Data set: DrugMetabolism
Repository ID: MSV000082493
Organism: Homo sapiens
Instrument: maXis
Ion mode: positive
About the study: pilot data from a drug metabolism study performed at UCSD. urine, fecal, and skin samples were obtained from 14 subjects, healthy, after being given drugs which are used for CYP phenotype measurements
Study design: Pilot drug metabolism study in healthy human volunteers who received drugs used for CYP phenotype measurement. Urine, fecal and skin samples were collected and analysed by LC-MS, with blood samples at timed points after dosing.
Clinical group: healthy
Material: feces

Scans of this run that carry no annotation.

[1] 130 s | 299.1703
> 89.055 <6%>
> 112.072 <4%>
> 124.110 <4%>
> 131.075 <5%>
> 133.084 <12%>
> 156.104 <5%>
> 165.085 <4%>
> 177.104 <7%>
> 177.123 <5%>
> 178.081 <5%>
> 195.122 <8%>
> 197.101 <4%>
> 222.069 <5%>
> 224.091 <5%>
> 233.129 <5%>
> 245.050 <7%>
> 245.110 <4%>
> 272.110 <5%>
> 273.090 <6%>
> 283.144 <5%>
> 283.172 <15%>
> 299.171 <100%>

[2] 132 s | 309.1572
> 84.076 <5%>
> 129.009 <4%>
> 154.062 <5%>
> 155.072 <5%>
> 160.051 <5%>
> 162.045 <5%>
> 171.011 <6%>
> 173.053 <5%>
> 181.046 <10%>
> 203.082 <5%>
> 216.059 <4%>
> 217.116 <5%>
> 225.075 <49%>
> 226.048 <4%>
> 227.081 <8%>
> 254.075 <4%>
> 260.085 <5%>
> 275.092 <27%>
> 276.090 <9%>
> 278.048 <5%>
> 280.122 <42%>
> 309.157 <100%>

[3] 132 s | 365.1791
> 107.040 <5%>
> 130.095 <7%>
> 133.027 <6%>
> 149.030 <8%>
> 149.067 <6%>
> 150.026 <5%>
> 150.054 <5%>
> 200.145 <7%>
> 266.897 <6%>
> 287.151 <5%>
> 293.077 <5%>
> 293.157 <6%>
> 296.993 <6%>
> 345.145 <6%>
> 347.161 <37%>
> 347.212 <5%>
> 348.167 <10%>
> 348.207 <6%>
> 350.143 <7%>
> 355.129 <6%>
> 363.155 <34%>
> 365.179 <100%>

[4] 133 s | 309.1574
> 93.067 <6%>
> 165.108 <9%>
> 170.058 <7%>
> 177.080 <6%>
> 197.100 <9%>
> 209.099 <8%>
> 212.086 <7%>
> 225.071 <32%>
> 226.082 <7%>
> 237.868 <6%>
> 241.018 <8%>
> 247.130 <6%>
> 256.011 <8%>
> 265.035 <8%>
> 274.135 <7%>
> 275.089 <24%>
> 276.093 <8%>
> 280.090 <7%>
> 280.123 <15%>
> 307.112 <7%>
> 307.163 <9%>
> 309.158 <100%>

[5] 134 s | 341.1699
> 136.075 <7%>
> 150.053 <5%>
> 156.078 <8%>
> 157.079 <7%>
> 163.072 <14%>
> 170.066 <7%>
> 194.075 <5%>
> 205.095 <14%>
> 210.105 <6%>
> 224.113 <9%>
> 257.146 <8%>
> 264.158 <6%>
> 269.106 <5%>
> 286.794 <8%>
> 293.026 <13%>
> 308.673 <7%>
> 309.134 <6%>
> 321.172 <5%>
> 333.108 <5%>
> 339.107 <9%>
> 339.203 <10%>
> 341.171 <100%>

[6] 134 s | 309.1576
> 87.085 <9%>
> 105.030 <10%>
> 165.067 <8%>
> 175.106 <8%>
> 181.036 <8%>
> 197.132 <11%>
> 209.040 <7%>
> 210.134 <7%>
> 224.093 <7%>
> 225.070 <19%>
> 231.064 <8%>
> 249.958 <9%>
> 262.094 <8%>
> 264.126 <7%>
> 275.085 <25%>
> 277.093 <9%>
> 280.122 <34%>
> 283.173 <8%>
> 292.160 <7%>
> 294.115 <11%>
> 300.035 <12%>
> 309.156 <100%>

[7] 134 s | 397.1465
> 123.040 <40%>
> 167.067 <35%>
> 187.141 <35%>
> 190.098 <39%>
> 200.130 <34%>
> 213.124 <49%>
> 224.118 <38%>
> 229.161 <38%>
> 230.113 <48%>
> 237.141 <36%>
> 277.130 <34%>
> 291.136 <32%>
> 293.142 <32%>
> 305.105 <35%>
> 337.097 <100%>
> 343.664 <48%>
> 352.832 <35%>
> 361.650 <42%>
> 366.147 <38%>
> 388.715 <47%>
> 389.884 <36%>
> 395.178 <94%>

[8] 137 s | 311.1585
> 86.090 <5%>
> 136.103 <7%>
> 149.052 <5%>
> 175.080 <6%>
> 199.065 <5%>
> 200.180 <5%>
> 208.136 <7%>
> 209.104 <5%>
> 209.126 <15%>
> 211.105 <8%>
> 211.125 <8%>
> 235.079 <8%>
> 236.082 <5%>
> 246.054 <6%>
> 249.127 <6%>
> 253.066 <7%>
> 264.089 <11%>
> 268.070 <6%>
> 280.126 <11%>
> 293.144 <21%>
> 309.183 <80%>
> 311.163 <100%>

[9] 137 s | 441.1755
> 86.080 <8%>
> 157.136 <12%>
> 187.095 <11%>
> 234.962 <7%>
> 235.140 <8%>
> 241.120 <7%>
> 244.081 <10%>
> 307.059 <8%>
> 309.119 <7%>
> 328.047 <9%>
> 351.176 <8%>
> 353.154 <8%>
> 371.165 <8%>
> 387.240 <8%>
> 400.038 <8%>
> 402.266 <8%>
> 420.255 <10%>
> 420.667 <8%>
> 423.109 <8%>
> 439.143 <12%>
> 439.220 <14%>
> 441.174 <100%>

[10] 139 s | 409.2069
> 78.026 <6%>
> 99.985 <6%>
> 116.061 <6%>
> 147.079 <5%>
> 160.080 <8%>
> 167.085 <9%>
> 176.070 <6%>
> 187.106 <6%>
> 195.068 <9%>
> 195.091 <6%>
> 229.109 <6%>
> 289.118 <6%>
> 322.084 <7%>
> 364.160 <8%>
> 370.980 <7%>
> 391.190 <27%>
> 394.219 <7%>
> 400.154 <7%>
> 407.148 <9%>
> 407.186 <14%>
> 407.228 <14%>
> 409.203 <100%>

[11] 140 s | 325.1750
> 86.094 <10%>
> 95.043 <7%>
> 133.018 <6%>
> 135.118 <8%>
> 196.095 <23%>
> 198.107 <13%>
> 199.055 <6%>
> 207.123 <6%>
> 208.065 <6%>
> 218.091 <6%>
> 225.119 <10%>
> 241.133 <5%>
> 250.124 <7%>
> 251.096 <7%>
> 261.123 <5%>
> 266.143 <6%>
> 299.140 <6%>
> 307.183 <6%>
> 320.154 <7%>
> 323.083 <5%>
> 323.145 <20%>
> 325.173 <100%>

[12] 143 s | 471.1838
> 116.072 <7%>
> 146.102 <7%>
> 155.063 <7%>
> 214.141 <6%>
> 219.169 <10%>
> 247.072 <7%>
> 273.031 <8%>
> 283.104 <12%>
> 311.176 <6%>
> 335.056 <8%>
> 335.112 <7%>
> 345.108 <7%>
> 359.144 <6%>
> 373.161 <10%>
> 405.654 <6%>
> 414.177 <6%>
> 415.190 <6%>
> 428.279 <7%>
> 464.194 <9%>
> 469.165 <16%>
> 469.218 <15%>
> 471.184 <100%>
